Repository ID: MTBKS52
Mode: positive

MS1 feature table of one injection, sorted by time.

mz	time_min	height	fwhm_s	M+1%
509.481	16.92	3.3e1	4	-
707.520	16.92	2.3e1	7	-
406.328	16.93	6.9e1	4	-
693.697	16.93	4.4e1	6	-
809.855	16.93	2.6e1	4	-
661.608	16.94	6.0e1	6	-
482.474	16.94	4.9e1	4	-
728.685	16.94	4.9e1	6	-
146.974	16.94	3.6e1	6	-
566.900	16.95	7.8e1	4	-
643.588	16.95	5.7e1	3	-
712.647	16.95	4.7e1	6	-
631.589	16.95	7.7e1	4	-
498.490	16.96	5.2e1	6	-
686.638	16.98	6.4e1	5	-
714.672	16.98	4.8e1	5	-
338.783	16.99	6.4e1	3	-
515.395	16.99	2.8e1	8	-
736.718	17.01	3.8e1	8	-
546.504	17.03	8.8e1	4	-
545.419	17.03	2.4e1	5	-
615.550	17.04	6.7e1	6	-
698.663	17.05	7.6e1	3	-
724.667	17.05	4.1e1	4	-
1013.791	17.05	2.3e1	5	-
704.685	17.06	8.9e1	3	-
635.602	17.06	8.6e1	4	-
559.487	17.06	7.2e1	3	-
494.472	17.06	6.8e1	4	-
702.673	17.06	6.7e1	5	-
708.720	17.06	5.3e1	5	-
543.422	17.06	3.8e1	5	-
147.936	17.06	2.3e1	3	-
673.631	17.07	6.7e1	7	-
484.466	17.07	4.5e1	5	-
760.747	17.07	3.6e1	4	-
726.653	17.07	3.4e1	3	-
102.093	17.07	2.8e1	8	-
716.690	17.08	8.0e1	6	-
728.699	17.08	6.0e1	4	-
482.471	17.08	5.9e1	4	-
401.938	17.08	5.5e1	7	-
681.674	17.08	5.4e1	6	-
146.981	17.08	4.4e1	12	-
555.555	17.09	7.6e1	12	-
712.658	17.09	5.8e1	4	-
732.674	17.09	3.8e1	6	-
1006.753	17.09	3.1e1	3	-
549.522	17.10	7.5e1	5	-
718.696	17.10	6.8e1	3	-
544.486	17.10	6.4e1	6	-
732.773	17.10	4.9e1	5	-
809.868	17.10	3.9e1	5	-
507.448	17.10	3.4e1	3	-
733.740	17.10	3.2e1	7	-
478.438	17.11	3.3e1	5	-
551.533	17.12	9.2e1	3	-
508.482	17.12	8.4e1	5	-
587.524	17.12	9.1e1	6	-
518.464	17.12	6.1e1	4	-
671.596	17.12	5.9e1	5	-
707.741	17.12	5.4e1	4	-
521.484	17.12	5.0e1	9	-
462.844	17.12	2.7e1	8	-
527.522	17.13	5.1e1	5	-
474.397	17.13	2.1e1	3	-
144.981	17.14	8.9e1	3	-
129.991	17.14	5.3e1	21	-
708.732	17.14	4.5e1	5	-
523.512	17.15	6.6e1	4	-
777.535	17.17	8.1e1	7	-
504.445	17.17	4.6e1	3	-
573.499	17.17	7.0e1	23	-
732.729	17.17	6.3e1	4	-
587.521	17.19	7.3e1	3	-
585.562	17.21	4.3e1	6	-
549.485	17.22	6.7e1	5	-
677.670	17.22	5.6e1	6	-
945.808	17.22	3.8e1	6	-
102.088	17.22	3.5e1	5	-
698.655	17.23	7.9e1	4	-
724.693	17.23	4.2e1	3	-
436.376	17.23	2.2e1	4	-
838.834	17.23	8.5e1	4	-
684.632	17.23	7.5e1	2	-
704.675	17.24	9.0e1	5	-
511.488	17.24	5.2e1	4	-
758.736	17.24	4.0e1	7	-
558.480	17.25	7.5e1	3	-
498.500	17.26	8.2e1	3	-
700.664	17.26	8.1e1	3	-
718.694	17.27	8.1e1	4	-
496.483	17.27	8.1e1	8	-
575.469	17.27	8.1e1	5	-
722.726	17.27	5.2e1	4	-
146.983	17.27	4.8e1	15	-
555.550	17.29	8.7e1	4	-
756.685	17.29	3.3e1	9	-
742.446	17.29	3.1e1	4	-
643.571	17.30	6.9e1	6	-
726.664	17.30	3.6e1	3	-
802.787	17.31	5.4e1	3	-
530.449	17.31	4.5e1	5	-
555.420	17.31	2.4e1	6	-
525.507	17.32	6.7e1	7	-
513.508	17.32	4.6e1	3	-
545.478	17.33	6.4e1	7	-
681.665	17.33	5.1e1	5	-
401.943	17.33	5.1e1	6	-
1081.857	17.33	3.2e1	5	-
696.714	17.34	4.8e1	5	-
556.569	17.35	8.6e1	6	-
625.578	17.35	8.5e1	5	-
570.644	17.35	3.7e1	6	-
496.478	17.36	8.2e1	3	-
703.682	17.36	6.4e1	4	-
519.486	17.36	4.7e1	4	-
587.518	17.37	7.0e1	6	-
671.626	17.37	5.9e1	3	-
615.554	17.39	8.5e1	14	-
506.469	17.39	8.4e1	11	-
498.501	17.39	7.1e1	4	-
693.687	17.39	5.2e1	7	-
102.086	17.39	2.8e1	9	-
441.329	17.39	2.6e1	6	-
670.619	17.40	8.3e1	4	-
665.664	17.40	8.3e1	7	-
712.672	17.40	6.7e1	4	-
689.665	17.40	5.7e1	6	-
443.310	17.40	5.1e1	4	-
763.493	17.40	3.8e1	5	-
764.488	17.40	3.1e1	4	-
452.395	17.40	3.0e1	4	-
716.684	17.41	8.3e1	6	-
700.670	17.41	8.2e1	5	-
685.645	17.42	4.5e1	7	-
1110.729	17.42	2.8e1	6	-
338.346	17.43	3.8e1	7	-
730.696	17.44	7.9e1	4	-
589.539	17.44	8.9e1	5	-
673.626	17.44	7.5e1	3	-
533.468	17.45	7.2e1	7	-
605.900	17.45	6.4e1	4	-
452.411	17.45	3.5e1	9	-
729.726	17.45	2.9e1	5	-
508.480	17.46	9.1e1	4	-
657.608	17.46	8.4e1	5	-
639.636	17.46	7.2e1	5	-
523.500	17.47	7.0e1	5	-
643.589	17.48	7.7e1	4	-
655.591	17.48	6.5e1	6	-
722.703	17.48	5.2e1	7	-
406.327	17.48	4.9e1	4	-
549.509	17.49	8.7e1	4	-
144.983	17.49	8.2e1	6	-
1042.800	17.49	5.2e1	4	-
515.408	17.49	3.4e1	4	-
558.498	17.50	8.9e1	4	-
653.679	17.50	5.8e1	3	-
698.635	17.50	5.4e1	3	-
146.978	17.50	4.0e1	8	-
629.558	17.50	7.8e1	7	-
535.495	17.50	7.4e1	4	-
494.470	17.50	7.4e1	3	-
490.416	17.50	3.8e1	5	-
498.506	17.51	7.9e1	4	-
492.434	17.51	4.0e1	4	-
520.486	17.52	8.6e1	3	-
750.763	17.52	3.8e1	4	-
1052.784	17.52	2.6e1	3	-
450.416	17.52	2.3e1	5	-
605.892	17.53	7.6e1	4	-
657.588	17.53	6.6e1	5	-
529.409	17.53	4.2e1	6	-
421.330	17.55	6.6e1	4	-
696.654	17.55	6.2e1	3	-
516.466	17.55	4.2e1	4	-
736.727	17.55	3.7e1	3	-
718.686	17.56	8.8e1	7	-
687.632	17.57	5.6e1	5	-
667.654	17.58	7.3e1	5	-
500.481	17.58	3.3e1	7	-
587.524	17.59	7.7e1	4	-
144.983	17.59	7.3e1	7	-
492.438	17.59	5.5e1	4	-
530.843	17.59	3.9e1	4	-
186.150	17.59	3.4e1	7	-
504.446	17.60	4.3e1	3	-
530.479	17.61	4.0e1	2	-
876.769	17.61	2.5e1	5	-
673.893	17.62	8.7e1	5	-
659.579	17.62	4.1e1	4	-
612.635	17.63	5.9e1	3	-
656.622	17.65	8.7e1	4	-
629.574	17.65	5.8e1	5	-
605.914	17.66	7.0e1	5	-
896.791	17.66	3.9e1	3	-
1149.716	17.66	3.3e1	4	-
686.651	17.67	7.9e1	4	-
741.869	17.67	7.7e1	5	-
